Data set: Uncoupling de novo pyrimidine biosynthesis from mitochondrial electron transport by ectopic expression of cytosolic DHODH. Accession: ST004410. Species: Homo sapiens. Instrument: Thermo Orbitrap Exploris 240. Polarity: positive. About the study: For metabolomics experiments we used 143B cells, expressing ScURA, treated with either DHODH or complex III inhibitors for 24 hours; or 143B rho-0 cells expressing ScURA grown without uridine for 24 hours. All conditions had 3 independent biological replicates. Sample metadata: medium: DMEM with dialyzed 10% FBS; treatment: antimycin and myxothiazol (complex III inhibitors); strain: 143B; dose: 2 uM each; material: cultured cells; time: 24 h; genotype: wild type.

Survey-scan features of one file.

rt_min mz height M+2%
8.97 376.971 5.4e5 -
8.97 205.082 2.5e5 -
8.97 139.988 1.1e5 -
8.99 258.663 3.2e5 -
8.99 276.155 1.3e5 -
9.00 278.994 3.9e5 -
9.00 218.984 1.2e5 -
9.02 280.990 1.7e5 -
9.02 109.028 1.6e5 -
9.03 320.021 1.1e5 -
9.05 777.264 3.8e5 -
9.05 192.032 1.1e5 -
9.05 209.059 8.2e4 -
9.05 447.068 7.6e4 -
9.07 777.033 3.9e5 -
9.07 120.966 7.5e4 -
9.07 580.992 7.5e4 -
9.08 427.095 7.6e5 8
9.08 191.066 5.6e5 -
9.08 777.110 5.0e5 -
9.08 483.015 1.5e5 -
9.10 706.799 1.3e5 -
9.10 306.095 1.1e5 -
9.10 218.943 9.4e4 -
9.11 273.037 5.2e5 -
9.11 460.825 1.3e5 -
9.11 461.919 8.3e4 -
9.13 243.026 4.9e5 -
9.13 261.037 3.0e5 -
9.13 198.953 2.9e5 -
9.13 283.019 2.8e5 -
9.13 823.763 1.4e5 -
9.13 142.948 1.2e5 -
9.13 358.876 1.2e5 -
9.13 237.016 9.2e4 -
9.13 240.925 8.3e4 -
9.14 250.038 2.3e5 -
9.14 313.030 1.6e5 -
9.14 219.005 1.5e5 -
9.14 755.048 7.8e4 -
9.16 776.878 2.6e5 -
9.17 709.935 4.0e5 -
9.17 621.194 1.2e5 -
9.19 710.078 4.8e5 -
9.19 776.802 1.3e5 -
9.19 422.036 1.2e5 -
9.21 684.256 2.1e5 -
9.21 584.089 2.1e5 -
9.21 777.495 1.8e5 -
9.21 830.425 1.5e5 -
9.21 709.648 1.4e5 -
9.21 715.145 1.3e5 -
9.21 659.748 9.5e4 -
9.21 312.165 9.4e4 -
9.21 592.904 9.1e4 -
9.21 703.957 8.8e4 -
9.21 780.066 8.1e4 -
9.22 776.955 2.8e5 -
9.22 405.010 2.2e5 -
9.22 621.570 1.6e5 -
9.22 328.197 1.4e5 -
9.22 754.957 1.0e5 -
9.22 621.068 9.2e4 -
9.22 212.090 9.0e4 -
9.22 213.094 7.6e4 -
9.24 777.418 4.3e5 -
9.24 725.926 3.8e5 -
9.24 88.076 2.1e5 -
9.24 553.061 2.1e5 -
9.24 841.451 2.1e5 -
9.24 291.130 2.0e5 -
9.24 621.319 1.7e5 -
9.24 828.423 1.5e5 -
9.24 779.976 1.3e5 -
9.24 741.904 1.1e5 -
9.24 659.672 1.1e5 -
9.24 507.971 8.0e4 -
9.25 136.062 6.6e5 -
9.25 710.221 3.6e5 -
9.25 709.792 3.1e5 -
9.25 827.923 1.5e5 -
9.25 139.018 1.4e5 -
9.25 507.978 1.3e5 -
9.25 567.970 1.1e5 -
9.25 298.097 8.0e4 -
9.25 823.903 8.0e4 -
9.27 605.980 4.6e5 -
9.27 710.365 2.2e5 -
9.27 621.444 1.7e5 -
9.27 186.016 1.6e5 -
9.27 525.030 1.4e5 -
9.27 586.977 9.5e4 -
9.27 744.863 7.6e4 -
9.28 570.999 6.8e5 14
9.28 627.949 3.8e5 -
9.28 683.967 2.5e5 -
9.28 563.923 2.4e5 36
9.28 546.999 1.3e5 -
9.28 779.247 1.3e5 -
9.28 621.695 1.1e5 -
